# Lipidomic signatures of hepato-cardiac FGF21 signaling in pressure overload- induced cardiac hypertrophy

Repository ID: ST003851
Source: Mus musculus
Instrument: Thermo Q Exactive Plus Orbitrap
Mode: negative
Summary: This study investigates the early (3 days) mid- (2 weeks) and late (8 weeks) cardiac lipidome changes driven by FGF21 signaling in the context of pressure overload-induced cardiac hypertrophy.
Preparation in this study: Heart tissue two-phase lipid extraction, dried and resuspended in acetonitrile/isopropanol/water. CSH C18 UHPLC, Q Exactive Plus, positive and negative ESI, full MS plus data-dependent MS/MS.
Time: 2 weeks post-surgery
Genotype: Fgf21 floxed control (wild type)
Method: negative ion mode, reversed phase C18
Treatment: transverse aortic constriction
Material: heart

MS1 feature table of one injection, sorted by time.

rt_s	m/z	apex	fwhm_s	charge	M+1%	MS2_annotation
33	180.972	9.2e5	6	-	-
33	206.988	3.3e5	6	-	-
35	159.974	1.1e6	9	-	-
35	156.980	5.1e5	6	-	-
35	247.022	3.7e5	10	-	-
37	158.977	3.6e7	8	1	11
37	272.959	1.1e7	5	1	22
37	160.934	1.6e6	5	-	-
37	173.029	9.6e5	6	1	11
37	386.940	9.3e5	7	1	35
37	159.938	4.3e5	5	-	-
37	206.972	4.0e5	11	-	-
39	307.907	8.0e5	12	-	-
39	162.892	4.3e5	12	-	-
39	242.906	3.8e5	7	-	-
40	173.925	3.8e5	9	-	-
41	259.901	6.4e5	20	-	-
41	287.904	3.5e5	36	1	26
42	200.858	8.4e6	20	-	-
42	258.901	3.0e6	20	1	3
42	201.858	1.9e6	20	1	6
42	199.850	6.0e5	9	-	-
42	202.856	4.9e5	20	-	-
44	293.176	3.1e7	5	1	18
44	431.184	3.3e6	5	1	18
44	393.102	2.5e6	5	1	13
44	309.171	5.2e5	5	1	18
44	297.153	3.6e5	6	1	17
44	407.157	3.4e5	5	-	-
45	236.105	3.7e6	5	1	13
45	207.138	2.7e6	5	1	15
45	221.154	2.1e6	5	1	14	C14H21O2-
45	239.129	1.2e6	5	1	16
45	220.146	5.3e5	5	1	11
46	195.138	5.9e5	5	1	13
48	198.864	8.9e5	20	-	-
49	311.169	1.2e6	7	1	19	C17H27O3S-
51	586.316	3.9e5	6	1	33	LPC 20:5, C28H48NO7P [M+HCOO]-
52	199.850	8.8e5	11	-	-
53	215.845	3.8e5	30	-	-
54	325.185	1.0e6	7	1	20	C18H29O3S-
56	612.331	1.2e7	7	1	34
57	524.279	8.8e6	6	1	29	LPE 22:6, C27H44NO7P [M-H]-
57	508.268	1.4e6	9	1	27
58	193.926	4.0e5	18	-	-
59	159.974	4.8e5	29	-	-
59	538.316	4.7e5	7	1	30
60	588.331	4.8e6	7	1	30	LPC 20:4, C28H50NO7P [M+HCOO]-
60	552.274	5.0e5	6	1	29
62	500.279	9.2e5	6	-	-
62	422.328	3.5e5	7	1	28
62	564.331	2.0e7	8	1	28	LPC 18:2, C26H50NO7P [M+HCOO]-
62	339.200	6.6e5	8	1	22
62	504.310	3.5e5	8	1	28	C25H47NO7P-
63	174.955	8.7e5	66	-	-
63	193.926	4.2e5	6	-	-
64	476.279	7.8e5	7	1	27	LPE 18:2, C23H44NO7P [M-H]-
68	590.347	8.5e5	8	1	30	LPC 20:3, C28H52NO7P [M+HCOO]-
70	464.278	3.5e6	7	1	21	LPE 17:1, C22H44NO7P [M-H]-
74	473.283	6.1e5	7	1	30	C28H42O4P-
74	159.974	3.6e5	2	-	-
75	654.309	4.7e5	7	1	39
76	540.331	7.7e7	7	1	26
76	480.310	1.4e6	7	1	28
76	1035.664	1.2e6	6	1	64
76	688.262	4.5e5	8	-	-
76	689.260	5.6e5	8	1	36
76	480.300	3.8e5	6	1	19
77	193.926	4.8e5	11	-	-
78	453.282	5.9e5	7	-	-
79	566.347	7.0e6	9	1	29	LPC 18:1, C26H52NO7P [M+HCOO]-
80	452.279	3.0e6	7	-	-	LPE 16:0, C21H44NO7P [M-H]-
81	215.845	3.3e5	27	-	-
83	478.294	8.0e5	7	1	28	LPE 18:1, C23H46NO7P [M-H]-
89	554.347	1.6e6	7	1	26
89	259.901	4.6e5	14	-	-
89	526.352	3.8e5	7	1	27
92	436.284	7.9e5	7	1	24
95	462.300	4.0e5	8	1	27
98	200.858	6.0e6	24	-	-
98	201.858	1.3e6	24	-	-
98	259.901	4.7e5	7	-	-
99	258.901	2.1e6	24	-	-
100	198.864	6.3e5	24	-	-
101	199.850	7.5e5	24	-	-
106	193.926	4.7e5	29	-	-
107	716.293	4.5e5	8	-	-
108	568.362	5.9e7	7	1	31	LPC 18:0, C26H54NO7P [M+HCOO]-
108	682.340	3.4e5	8	1	37
108	508.341	9.7e5	7	1	25	C25H51NO7P-
108	1091.727	8.1e5	6	1	61
108	717.291	5.5e5	8	1	38
108	342.856	4.2e5	14	-	-
111	174.955	5.6e5	76	-	-
112	258.901	1.3e6	3	-	-
113	327.234	3.3e5	6	1	25
114	480.310	5.3e6	8	1	24
114	427.159	6.9e5	6	1	18
116	199.850	6.2e5	7	-	-
120	159.974	5.8e5	24	1	9
121	158.974	5.0e6	23	-	-
121	258.901	2.4e6	13	-	-
129	199.850	7.4e5	48	-	-
131	582.379	5.0e5	9	1	33	LPC 19:0, C27H56NO7P [M+HCOO]-
133	464.315	6.2e5	8	1	23
134	379.159	3.4e5	6	1	11
136	258.901	1.9e6	29	-	-
154	465.305	1.1e6	8	-	-
169	441.204	8.4e5	8	1	23
172	355.159	6.7e5	6	1	12
177	200.858	1.2e7	9	-	-
177	258.901	4.6e6	9	-	-
177	201.858	2.8e6	9	1	5
177	198.864	1.4e6	9	-	-
177	259.901	1.1e6	6	1	11
177	202.856	6.2e5	9	-	-
177	256.906	4.6e5	9	-	-
179	158.974	1.5e7	6	1	3
179	457.227	7.3e6	4	1	26
179	159.974	1.8e6	6	1	7
179	723.596	5.3e5	6	1	44
179	455.233	3.8e5	4	1	17
179	311.169	3.5e5	7	1	19
180	381.175	1.1e6	4	1	14
180	156.980	7.4e5	6	-	-
180	342.856	5.8e5	8	-	-
180	557.152	4.1e5	7	1	43
180	341.858	4.1e5	8	-	-
180	193.926	4.0e5	204	-	-
180	325.185	4.2e5	7	1	20	C18H29O3S-
212	258.901	1.9e6	22	-	-
214	865.504	2.4e6	5	1	55
218	407.248	2.7e6	5	1	12
225	841.504	4.1e5	6	1	43	PG 42:10, C48H75O10P [M-H]-
227	258.901	2.0e6	4	-	-
229	383.191	7.4e5	5	1	18
231	817.504	2.4e6	6	1	48	PG 40:8, C46H75O10P [M-H]-
249	199.850	7.6e5	115	-	-
253	769.504	9.8e5	6	1	45
258	846.530	4.0e5	7	1	56	PC 38:8, C46H76NO8P [M+HCOO]-
258	896.547	3.9e5	7	1	59
270	872.546	3.1e6	8	1	52	PC 40:9, C48H78NO8P [M+HCOO]-
273	401.881	3.4e5	92	-	-
274	857.520	4.7e5	7	1	48	PI 36:4, C45H79O13P [M-H]-
277	819.520	8.2e5	7	1	48	C46H77O10P [M-H]-
285	922.562	3.8e6	7	1	57	PC 44:12, C52H80NO8P [M+HCOO]-
285	798.530	4.5e5	9	1	48
286	784.494	5.0e6	7	1	50	PE 40:9, C45H72NO8P [M-H]-
286	212.910	3.7e5	135	-	-
288	215.845	3.9e5	69	-	-
289	848.546	1.7e6	8	1	49	PC 38:7, C46H78NO8P [M+HCOO]-
290	719.536	7.0e5	7	1	43	SM 32:1;O2, C37H75N2O6P [M+HCOO]-
294	881.520	1.8e6	7	1	51
295	822.531	5.3e6	8	1	49	PC 36:6, C44H76NO8P [M+HCOO]-
297	769.503	3.8e5	8	1	53	PG 36:4, C42H75O10P [M-H]-
301	824.546	4.5e6	7	1	45	PC 36:5, C44H78NO8P [M+HCOO]-
302	745.552	2.6e6	8	1	45	SM 34:2;O2, C39H77N2O6P [M+HCOO]-
302	907.536	3.8e5	8	1	59
303	834.509	1.5e6	7	1	52
305	342.856	4.2e5	36	-	-
305	898.562	2.4e6	7	1	59	C50H80NO8P [M+HCOO]-
306	771.519	6.5e5	8	1	48
307	760.493	5.3e5	8	1	41	PE 38:7, C43H72NO8P [M-H]-
307	810.509	4.0e5	6	1	49	PE 42:10, C47H74NO8P [M-H]-
309	860.546	4.4e5	7	1	58	PC 39:8, C47H78NO8P [M+HCOO]-
311	848.546	7.9e6	12	1	51	PC 38:7, C46H78NO8P [M+HCOO]-
312	924.578	8.9e5	7	1	56	PC 44:11, C52H82NO8P [M+HCOO]-
313	734.478	1.0e6	7	1	44	PE 36:6, C41H70NO8P [M-H]-
314	857.520	3.1e6	7	1	51
315	798.530	4.5e5	7	1	53	PC 34:4, C42H76NO8P [M+HCOO]-
315	832.515	3.9e5	8	-	-
319	793.503	6.6e5	8	1	50	PG 38:6, C44H75O10P [M-H]-
320	769.501	4.5e5	7	1	29
321	814.541	5.0e5	9	1	65	C47H78NO8P [M-H]-
322	874.561	8.8e7	9	1	54
322	768.498	8.6e5	6	-	-
323	988.538	3.4e5	13	1	74
325	760.493	5.6e6	7	1	44	PE 38:7, C43H72NO8P [M-H]-
325	883.534	1.9e6	9	1	51
325	810.509	1.3e6	7	1	52	PE 42:10, C47H74NO8P [M-H]-
325	1023.491	5.0e5	16	1	60
326	833.519	1.4e6	8	1	50	PI 34:2, C43H79O13P [M-H]-
328	774.530	1.3e6	10	1	45	PC 32:2, C40H76NO8P [M+HCOO]-
330	848.546	1.6e6	10	1	50	PC 38:7, C46H78NO8P [M+HCOO]-
332	342.856	4.0e5	13	-	-
333	733.551	2.2e6	7	1	40	SM 33:1;O2, C38H77N2O6P [M+HCOO]-
335	859.535	2.1e6	8	1	50	PI 36:3, C45H81O13P [M-H]-
336	258.901	3.9e5	14	-	-
337	836.546	7.4e6	7	1	51
337	200.858	1.3e6	11	-	-
340	820.514	1.4e6	10	1	51
340	769.503	4.7e5	8	1	45	PG 36:4, C42H75O10P [M-H]-
341	935.438	1.2e6	12	1	50
344	786.509	6.8e7	9	1	49
344	886.434	3.6e6	6	1	59
344	934.440	3.9e5	12	-	-
346	850.561	1.0e7	10	1	50	PC 38:6, C46H80NO8P [M+HCOO]-
347	824.546	2.7e6	11	1	50	PC 36:5, C44H78NO8P [M+HCOO]-
347	900.577	8.7e5	10	1	59	PC 42:9, C50H82NO8P [M+HCOO]-
348	846.530	1.1e6	10	1	51	C45H78NNaO10P-
